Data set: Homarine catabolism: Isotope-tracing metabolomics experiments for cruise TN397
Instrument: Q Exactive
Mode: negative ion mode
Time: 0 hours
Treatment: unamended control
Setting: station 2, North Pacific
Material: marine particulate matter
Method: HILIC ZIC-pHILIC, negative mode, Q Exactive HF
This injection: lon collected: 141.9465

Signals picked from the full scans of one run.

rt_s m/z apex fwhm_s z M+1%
316 211.073 1.1e5 38 - -
316 139.050 1.1e5 15 - -
316 188.057 9.8e4 8 - -
316 143.035 8.9e4 17 - -
316 146.046 8.6e4 38 - -
316 110.024 8.3e4 16 - -
316 213.073 8.2e4 5 - -
316 141.066 8.2e4 7 - -
316 149.082 8.2e4 28 - -
316 169.051 8.0e4 32 - -
316 193.073 7.5e4 33 - -
316 178.073 6.8e4 21 - -
316 164.065 6.2e4 7 - -
316 151.051 6.2e4 6 - -
316 94.000 5.9e4 11 - -
316 205.073 5.8e4 16 - -
316 172.051 5.7e4 6 - -
316 218.105 5.5e4 23 - -
316 229.084 5.3e4 8 - -
316 124.059 5.2e4 5 - -
316 149.054 5.1e4 6 - -
316 215.105 5.0e4 9 - -
316 170.047 4.9e4 8 - -
317 135.050 1.1e5 26 - -
317 108.045 8.3e4 24 - -
317 126.066 5.9e4 11 - -
317 175.099 5.1e4 5 - -
317 152.082 4.9e4 17 - -
317 151.070 4.4e4 6 - -
318 72.992 9.9e4 21 - -
318 91.039 6.8e4 35 - -
318 88.039 5.4e4 6 - -
318 189.089 4.9e4 13 - -
319 101.035 7.2e4 65 - -
319 135.043 5.3e4 25 - -
319 180.077 4.5e4 9 - -
319 114.935 8.9e4 38 - -
319 148.070 5.0e4 12 - -
320 207.066 1.0e5 25 - -
320 117.055 5.1e4 5 - -
321 61.002 1.6e5 16 - -
321 74.990 7.9e4 18 - -
321 116.933 6.4e4 31 - -
321 129.030 5.2e4 10 - -
322 306.069 5.4e4 35 - -
323 82.960 6.8e4 53 - -
323 100.003 6.1e4 31 - -
323 103.039 5.1e4 15 - -
324 98.966 2.0e5 58 - -
324 239.113 4.3e4 9 - -
325 77.968 6.3e4 38 - -
326 79.956 1.5e5 43 - -
326 172.051 4.8e4 5 - -
327 66.017 7.5e4 5 - -
327 107.060 5.9e4 13 - -
328 137.940 3.6e5 218 - -
328 115.075 2.5e5 321 - -
328 268.946 7.2e4 16 - -
328 248.767 6.9e4 7 - -
329 101.023 1.1e5 86 - -
329 135.970 9.6e4 15 - -
329 213.074 9.5e4 12 - -
329 116.034 5.6e4 7 - -
329 239.140 8.0e4 90 - -
329 238.128 6.1e4 56 - -
330 284.268 1.3e5 94 - -
330 87.019 6.9e4 66 - -
330 95.983 5.8e4 18 - -
330 97.003 5.0e4 14 - -
330 117.091 4.7e4 9 - -
331 61.036 1.5e5 6 - -
331 141.001 7.6e4 85 - -
331 97.051 4.7e4 12 - -
331 473.283 4.4e4 5 - -
333 223.074 4.1e4 12 - -
334 144.056 4.3e5 6 - -
334 173.083 3.3e5 28 - -
334 161.083 3.0e5 16 - -
334 189.078 2.9e5 6 - -
334 160.051 2.7e5 6 - -
334 133.040 2.4e5 7 - -
334 135.055 2.4e5 7 - -
334 162.078 2.3e5 56 - -
334 119.024 2.1e5 9 - -
334 165.078 2.1e5 6 - -
334 187.062 2.1e5 6 - -
334 158.047 1.8e5 7 - -
334 104.024 1.8e5 24 - -
334 117.020 1.8e5 19 - -
334 158.072 1.7e5 5 - -
334 115.029 1.6e5 10 - -
334 112.051 1.6e5 5 - -
334 146.055 1.1e5 5 - -
334 176.083 1.1e5 6 - -
334 147.030 1.1e5 9 - -
334 196.063 1.0e5 36 - -
334 203.094 1.0e5 10 - -
334 61.027 9.8e4 67 - -
334 164.057 8.9e4 12 - -
334 227.105 8.8e4 12 - -
334 83.043 8.5e4 64 - -
334 178.073 7.9e4 6 - -
334 178.062 7.8e4 28 - -
334 176.057 7.7e4 20 - -
334 200.058 7.6e4 9 - -
334 164.065 7.0e4 13 - -
334 229.084 7.0e4 11 - -
334 180.077 6.6e4 10 - -
334 131.044 6.6e4 31 - -
334 99.055 6.1e4 15 - -
334 170.047 6.0e4 7 - -
334 199.062 5.9e4 12 - -
334 112.059 4.9e4 11 - -
334 179.093 4.8e4 7 - -
334 158.055 4.5e4 12 - -
335 123.067 2.2e5 29 - -
335 68.024 1.0e5 26 - -
335 171.138 8.0e4 17 - -
335 126.904 6.5e4 15 - -
335 103.029 5.7e4 17 - -
336 214.080 9.0e4 26 - -
336 201.089 9.0e4 51 - -
336 149.054 6.0e4 16 - -
336 157.011 5.8e4 37 - -
337 61.036 8.6e4 5 - -
337 112.014 6.9e4 34 - -
338 159.030 6.2e4 29 - -
338 85.003 5.2e4 12 - -
338 61.043 4.9e4 7 - -
339 221.155 6.5e4 60 - -
339 261.109 5.3e4 27 - -
339 238.128 5.5e4 4 - -
339 115.014 4.9e4 10 - -
339 311.169 4.3e4 8 - -
340 102.055 1.6e5 21 - -
340 158.035 5.5e4 6 - -
340 124.059 5.2e4 10 - -
340 114.055 4.2e4 11 - -
341 176.094 4.2e4 12 - -
342 154.947 8.2e4 36 - -
343 199.170 6.1e4 19 - -
343 215.093 4.5e4 6 - -
343 172.070 4.4e4 6 - -
344 61.001 3.3e5 6 - -
344 109.941 6.7e4 68 - -
344 189.089 5.5e4 14 - -
345 137.940 3.7e5 131 - -
345 108.032 4.6e4 8 - -
346 112.014 5.5e4 16 - -
347 117.020 9.7e4 9 - -
347 214.081 8.4e4 14 - -
347 235.954 7.2e4 10 - -
347 227.038 4.4e4 34 - -
348 179.057 7.8e4 32 - -
348 108.044 4.5e4 11 - -
348 178.062 4.4e4 16 - -
349 152.002 1.8e5 57 - -
349 157.011 6.1e4 16 - -
349 239.113 5.0e4 84 - -
350 213.089 1.1e5 15 - -
350 229.084 5.9e4 5 - -
350 96.019 5.1e4 8 - -
350 200.057 4.6e4 10 - -
351 191.057 4.3e4 18 - -
352 172.957 2.5e5 100 - -
352 126.066 5.8e4 17 - -
352 119.036 5.3e4 6 - -
353 63.991 5.2e4 7 - -
354 140.985 8.6e4 15 - -
354 154.061 6.1e4 9 - -
354 68.024 5.5e4 10 - -
355 152.038 1.6e5 5 - -
355 61.004 1.0e5 15 - -
355 115.006 5.4e4 47 - -
357 61.001 4.4e5 6 - -
357 199.062 4.4e4 7 - -
362 93.972 7.4e4 18 - -
362 78.966 6.9e4 28 - -
363 152.038 2.3e5 13 - -
363 84.008 2.0e5 69 - -
363 214.039 6.5e4 15 - -
364 193.073 8.3e4 19 - -
364 141.066 7.8e4 5 - -
364 108.032 5.0e4 20 - -
365 112.051 1.3e5 5 - -
365 179.057 1.2e5 7 - -
365 178.062 9.2e4 6 - -
365 238.128 7.1e4 47 - -
365 99.055 6.6e4 21 - -
365 116.034 6.0e4 22 - -
365 131.043 6.0e4 13 - -
366 135.067 4.0e5 5 - -
366 84.019 3.1e5 6 - -
366 109.051 1.7e5 4 - -
366 117.020 1.4e5 4 - -
366 112.040 1.3e5 7 - -
366 192.089 1.2e5 6 - -
366 126.066 1.1e5 5 - -
366 119.048 1.1e5 8 - -
366 94.004 1.0e5 15 - -
366 204.089 1.0e5 14 - -
366 150.030 9.6e4 4 - -
366 101.035 9.2e4 22 - -
366 68.024 9.0e4 49 - -
366 201.089 8.9e4 14 - -
366 215.105 8.5e4 11 - -
366 83.043 8.5e4 29 - -
366 125.071 8.1e4 54 - -
366 176.057 7.9e4 36 - -
366 110.071 7.9e4 19 - -
366 228.089 7.2e4 5 - -
366 164.057 6.8e4 20 - -
366 243.100 6.4e4 11 - -
366 176.094 6.1e4 10 - -
366 227.105 5.9e4 29 - -
366 249.098 5.1e4 10 - -
368 61.027 1.1e5 52 - -
368 139.937 6.8e4 43 - -
368 199.170 5.3e4 61 - -
369 61.004 1.0e5 14 - -
369 221.155 5.6e4 48 - -
369 91.039 4.7e5 17 - -
369 237.124 3.9e5 273 - -
369 114.055 6.0e4 8 - -
369 170.047 4.4e4 10 - -
370 96.044 6.9e4 80 - -
370 66.017 4.9e4 15 - -
371 76.987 4.6e5 5 - -
371 115.050 8.6e4 10 - -
371 97.003 4.6e4 9 - -
372 137.046 1.2e5 9 - -
372 61.005 9.5e4 4 - -
372 169.051 8.3e4 26 - -
372 80.011 4.4e4 14 - -
373 149.054 4.3e4 10 - -
373 222.970 4.1e4 12 - -
374 248.766 7.1e4 9 - -
374 105.982 6.1e4 20 - -
374 171.138 6.1e4 32 - -
374 94.931 4.6e4 5 - -
376 180.077 5.4e4 11 - -
376 249.178 5.2e4 21 - -
377 61.017 4.4e5 7 - -
378 114.935 9.3e4 70 - -
379 93.008 3.9e5 22 - -
379 121.040 3.1e5 8 - -
379 89.013 2.9e5 6 - -
379 146.072 2.6e5 16 - -
379 161.083 2.3e5 6 - -
379 162.078 2.1e5 15 - -
379 160.051 2.0e5 10 - -
379 117.020 1.5e5 6 - -
379 158.046 1.5e5 7 - -
379 183.067 1.2e5 17 - -
379 216.089 1.2e5 6 - -
379 211.074 9.6e4 5 - -
379 199.073 9.5e4 18 - -
379 147.030 9.2e4 29 - -
379 155.036 8.8e4 26 - -
379 228.089 7.6e4 14 - -
379 218.105 7.6e4 16 - -
379 191.057 7.4e4 22 - -
379 172.051 6.8e4 15 - -
379 92.013 6.2e4 8 - -
379 119.044 5.8e4 14 - -
379 237.089 5.3e4 14 - -
379 103.029 4.9e4 4 - -
379 177.078 3.2e5 7 - -
379 134.071 3.1e5 18 - -
379 162.067 3.0e5 13 - -
379 173.083 2.9e5 7 - -
379 172.062 2.8e5 6 - -
379 144.056 2.8e5 11 - -
379 116.024 2.7e5 6 - -
379 119.060 2.0e5 7 - -
379 148.062 1.8e5 16 - -
379 135.030 1.6e5 5 - -
379 190.073 1.6e5 20 - -
379 108.039 1.5e5 6 - -
379 213.089 1.3e5 7 - -
379 94.040 1.3e5 9 - -
379 164.082 1.2e5 6 - -
379 174.067 1.2e5 6 - -
379 149.083 9.0e4 25 - -
379 243.100 8.1e4 5 - -
379 203.093 7.7e4 8 - -
379 178.062 6.7e4 25 - -
379 137.071 6.5e4 19 - -
379 152.082 6.4e4 16 - -
379 116.933 6.4e4 47 - -
379 230.105 5.7e4 31 - -
379 178.073 5.6e4 15 - -
379 189.089 5.1e4 25 - -
379 112.014 4.9e4 15 - -
380 172.007 2.2e5 17 - -
380 137.054 4.7e4 16 - -
381 93.020 7.2e4 22 - -
381 122.024 5.1e4 37 - -
382 61.004 1.3e5 28 - -
382 96.008 9.5e4 22 - -
382 129.055 4.8e4 29 - -
383 139.062 5.8e4 15 - -
383 132.019 4.6e4 19 - -
383 215.010 4.4e4 17 - -
384 159.077 1.2e5 28 - -
384 336.328 6.2e4 28 - -
384 108.044 4.6e4 30 - -
385 158.035 7.8e4 19 - -
385 131.043 5.3e4 11 - -
385 200.057 4.6e4 14 - -
385 61.010 4.6e4 10 - -
386 251.079 7.3e4 31 - -
386 61.007 4.8e4 17 - -
387 473.283 4.2e4 6 - -
387 94.931 4.1e4 9 - -
389 61.018 3.5e5 11 - -
390 61.001 4.5e5 11 - -
390 107.037 1.3e5 13 - -
390 141.030 5.4e4 22 - -
390 110.071 5.2e4 20 - -
390 112.014 5.0e4 8 - -
390 215.105 4.1e4 5 - -
390 222.970 4.1e4 19 - -
391 117.055 5.1e4 40 - -
391 123.030 4.0e4 5 - -
391 229.084 5.7e4 38 - -
392 215.074 1.1e5 28 - -
392 203.093 1.1e5 7 - -
392 176.082 9.6e4 8 - -
392 96.019 6.3e4 28 - -
392 228.089 5.8e4 25 - -
392 224.094 4.9e4 9 - -
392 197.083 4.3e4 7 - -
392 164.065 4.3e4 9 - -
393 111.019 4.5e5 26 - -
393 143.035 4.8e4 15 - -
395 117.091 4.6e4 7 - -
395 116.034 4.3e4 9 - -
396 243.062 2.7e5 18 - -
396 61.027 9.3e4 27 - -
396 61.036 8.5e4 50 - -
397 171.138 5.7e4 6 - -
397 61.010 4.8e4 12 - -
398 306.058 1.1e5 18 - -
400 235.954 6.0e4 17 - -
400 193.073 4.7e4 26 - -
403 115.014 6.1e4 14 - -
403 129.030 5.1e4 26 - -
403 211.074 4.2e4 16 - -
404 115.006 4.6e4 22 - -
407 99.055 5.5e4 10 - -
407 222.970 4.5e4 6 - -
408 115.050 6.5e4 14 - -
408 137.054 6.5e4 8 - -
408 116.934 5.4e4 24 - -
408 112.014 5.0e4 16 - -
408 243.100 4.4e4 9 - -
409 78.918 4.7e4 6 - -
411 302.001 6.1e4 19 - -
412 203.093 5.1e4 14 - -
412 256.086 4.7e4 22 - -
412 143.035 4.2e4 8 - -
414 132.019 4.6e4 10 - -
414 248.766 4.0e4 11 - -
415 140.985 8.0e4 10 - -
416 298.957 1.3e5 7 - -
417 159.029 3.2e5 6 - -
417 336.080 1.1e5 11 - -
417 272.973 8.9e4 6 - -
417 146.972 6.7e4 5 - -
417 122.975 6.5e4 8 - -
418 106.980 4.0e5 5 - -
418 250.990 1.2e5 4 - -
418 148.043 1.1e5 24 - -
418 155.045 4.0e4 6 - -
419 79.956 4.0e5 7 - -
419 125.990 1.8e5 7 - -
420 175.062 4.3e5 6 - -
420 135.067 4.3e5 6 - -
420 111.055 4.3e5 32 - -
420 135.030 4.2e5 10 - -
420 108.056 4.0e5 6 - -
420 149.046 3.6e5 6 - -
420 108.019 3.5e5 19 - -
420 177.078 3.4e5 7 - -
420 160.062 3.0e5 5 - -
420 179.057 3.0e5 4 - -
420 173.083 2.9e5 8 - -
420 96.959 2.8e5 7 - -
420 146.072 2.7e5 20 - -
420 161.045 2.5e5 35 - -
420 174.078 2.1e5 4 - -
420 225.089 2.1e5 4 - -
420 202.073 2.1e5 6 - -
420 112.040 1.9e5 4 - -
420 198.078 1.8e5 7 - -
420 216.089 1.8e5 5 - -
420 98.035 1.8e5 8 - -
420 133.040 1.8e5 14 - -
420 94.040 1.8e5 6 - -
